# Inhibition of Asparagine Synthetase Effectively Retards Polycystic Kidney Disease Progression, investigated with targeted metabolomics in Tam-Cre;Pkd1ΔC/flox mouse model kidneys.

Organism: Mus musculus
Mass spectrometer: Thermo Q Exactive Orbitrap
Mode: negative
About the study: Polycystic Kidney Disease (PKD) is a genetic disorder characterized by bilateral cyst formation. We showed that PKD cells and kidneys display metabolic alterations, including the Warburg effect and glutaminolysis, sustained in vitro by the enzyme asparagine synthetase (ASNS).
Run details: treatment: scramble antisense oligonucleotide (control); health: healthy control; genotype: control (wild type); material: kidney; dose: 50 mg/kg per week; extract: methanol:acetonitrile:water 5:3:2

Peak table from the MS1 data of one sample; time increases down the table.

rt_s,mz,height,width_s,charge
44,518.909,1.1e5,4,-
44,638.949,7.6e4,5,-
44,608.958,7.0e4,2,-
45,158.989,5.6e5,6,-
45,414.961,1.1e5,5,-
45,698.929,7.4e4,4,-
45,331.000,3.0e5,6,-
45,556.945,1.7e5,5,-
45,263.097,1.3e5,3,-
45,208.119,1.3e5,5,-
45,458.930,1.3e5,4,-
45,160.038,6.3e4,2,-
45,390.943,3.8e5,5,-
45,157.994,3.2e5,6,-
45,524.996,3.0e5,5,-
45,254.968,1.4e5,5,-
45,361.993,1.0e5,4,-
45,646.934,1.0e5,4,-
45,148.044,9.6e4,3,-
45,496.965,6.2e4,1,-
46,224.978,5.1e5,5,-
46,135.031,3.8e5,2,-
46,308.980,2.1e5,6,-
46,838.935,1.1e5,5,-
46,952.885,8.2e4,2,-
46,624.914,8.2e4,4,-
46,443.996,7.0e4,4,-
46,516.951,7.4e5,5,1
46,592.926,2.8e5,5,-
46,166.994,2.8e5,8,-
46,487.000,2.4e5,5,-
46,173.104,2.4e5,9,-
46,778.934,2.2e5,2,-
46,526.954,2.1e5,3,-
46,494.949,2.0e5,4,-
46,770.947,1.7e5,4,-
46,854.908,1.6e5,4,-
46,928.924,9.8e4,4,-
46,966.901,9.5e4,2,-
46,845.966,8.0e4,3,-
46,656.997,7.7e4,2,-
46,662.909,7.1e4,3,-
46,824.918,6.6e4,3,-
46,886.856,6.5e4,2,-
46,584.939,6.7e5,5,-
46,278.986,5.1e5,4,-
46,606.941,4.0e5,3,1
46,762.960,4.0e5,5,-
46,590.968,3.4e5,3,-
46,428.977,3.2e5,5,-
46,688.944,3.2e5,4,-
46,501.981,2.9e5,4,-
46,508.964,2.9e5,4,-
46,622.915,2.8e5,4,-
46,704.919,2.6e5,4,-
46,569.968,2.5e5,5,-
46,510.980,2.1e5,6,-
46,600.952,1.9e5,5,-
46,764.919,1.8e5,5,-
46,672.971,1.8e5,4,-
46,410.987,1.7e5,4,-
46,658.955,1.6e5,6,-
46,720.892,1.2e5,2,-
46,868.924,1.1e5,3,-
46,780.933,1.1e5,1,-
46,936.912,1.1e5,4,-
46,758.890,9.3e4,5,-
46,323.959,9.3e4,4,-
46,503.939,8.3e4,4,-
46,128.996,7.2e4,4,-
46,682.935,6.1e4,2,-
46,291.002,6.1e4,2,-
46,345.016,6.6e5,6,-
46,680.957,6.5e5,5,1
46,442.993,5.9e5,4,-
46,248.997,3.3e5,6,-
46,696.931,2.9e5,5,-
46,682.916,2.8e5,4,-
46,674.929,2.7e5,4,-
46,576.952,2.7e5,4,-
46,786.921,2.5e5,3,-
46,690.903,2.2e5,4,-
46,772.906,1.9e5,4,-
46,756.932,1.8e5,5,-
46,586.936,1.7e5,4,-
46,600.913,1.7e5,4,-
46,405.962,1.6e5,5,-
46,113.993,1.2e5,6,-
46,852.950,1.1e5,5,-
46,406.917,1.0e5,5,-
46,586.897,8.4e4,4,-
46,920.938,8.2e4,5,-
46,606.999,8.2e4,3,-
46,622.973,7.7e4,3,-
46,922.896,7.1e4,2,-
46,684.914,6.9e4,3,-
46,362.988,6.1e4,4,-
47,434.948,6.2e5,5,-
47,376.963,5.4e5,4,-
47,458.967,4.8e5,4,1
47,346.974,3.8e5,6,-
47,420.932,3.4e5,5,-
47,540.970,3.2e5,2,-
47,524.938,2.8e5,4,-
47,352.945,2.5e5,4,-
47,614.928,2.5e5,5,-
47,426.961,2.3e5,4,-
47,788.880,1.7e5,2,-
47,412.946,1.7e5,4,-
47,532.925,1.5e5,4,-
47,706.877,1.5e5,2,-
47,750.902,1.5e5,1,-
47,624.874,1.4e5,2,-
47,870.882,1.3e5,2,-
47,436.946,1.3e5,5,-
47,542.928,1.1e5,4,-
47,564.931,1.1e5,2,-
47,802.895,1.1e5,4,-
47,744.911,9.7e4,3,-
47,376.927,9.0e4,5,-
47,450.922,8.4e4,1,-
47,512.938,7.9e4,3,-
47,474.941,2.4e5,4,-
47,222.135,2.3e5,7,-
47,608.900,2.3e5,4,-
47,196.983,2.2e5,5,-
47,510.923,2.1e5,4,-
47,392.937,2.0e5,2,-
47,540.912,1.9e5,3,-
47,638.889,1.6e5,3,-
47,332.958,1.4e5,6,-
47,676.887,1.2e5,4,-
47,338.929,1.1e5,4,-
47,378.962,9.8e4,4,-
47,328.984,8.9e4,5,-
47,648.892,8.6e4,1,-
47,774.864,7.1e4,4,-
47,556.886,7.1e4,2,-
47,490.916,7.0e4,3,-
47,362.948,3.1e5,4,-
47,264.971,2.7e5,4,-
47,460.925,2.5e5,2,-
47,294.960,2.5e5,2,-
47,360.932,2.0e5,1,-
47,344.958,2.0e5,4,-
47,442.935,1.9e5,3,-
47,526.897,1.2e5,4,-
47,348.932,1.2e5,3,-
47,444.894,1.1e5,1,-
47,458.909,1.1e5,1,-
47,594.884,1.0e5,4,-
47,378.922,1.0e5,2,-
47,158.970,9.5e4,4,-
47,430.935,9.4e4,5,-
47,496.907,8.2e4,5,-
47,512.881,8.1e4,1,-
47,566.890,6.7e4,2,-
47,542.870,6.4e4,1,-
47,446.909,6.1e4,1,-
47,128.960,4.4e5,6,-
47,262.955,3.5e5,2,-
47,248.939,2.8e5,2,-
47,114.980,2.5e5,3,-
47,278.929,2.3e5,1,-
47,346.916,1.9e5,2,-
47,246.981,1.8e5,4,-
47,330.943,1.6e5,2,-
47,264.913,1.6e5,2,-
47,428.919,1.5e5,3,-
47,280.945,9.7e4,4,-
47,362.890,9.7e4,1,-
47,398.930,9.0e4,1,-
47,376.906,8.8e4,1,-
47,414.904,8.8e4,2,-
47,314.969,8.1e4,4,-
47,316.927,7.2e4,2,-
47,550.916,6.3e4,1,-
47,468.912,6.2e4,1,-
47,194.103,6.2e4,1,-
47,370.935,6.1e4,1,-
48,232.966,1.5e5,2,-
48,173.009,1.4e5,1,-
48,100.965,1.2e5,3,-
48,234.924,1.1e5,2,-
48,332.901,8.6e4,2,-
48,182.968,8.0e4,2,-
48,302.948,7.2e4,2,-
48,318.921,6.1e4,2,-
48,206.929,1.3e5,2,-
48,288.932,7.8e4,2,-
48,222.903,7.3e4,2,-
48,250.898,7.3e4,2,-
48,304.906,7.2e4,2,-
48,205.035,6.8e4,2,-
48,83.025,4.3e5,2,-
48,84.991,3.6e5,5,-
48,220.945,1.7e5,3,-
48,94.981,1.4e5,5,-
48,204.971,9.8e4,3,-
48,236.918,8.4e4,2,-
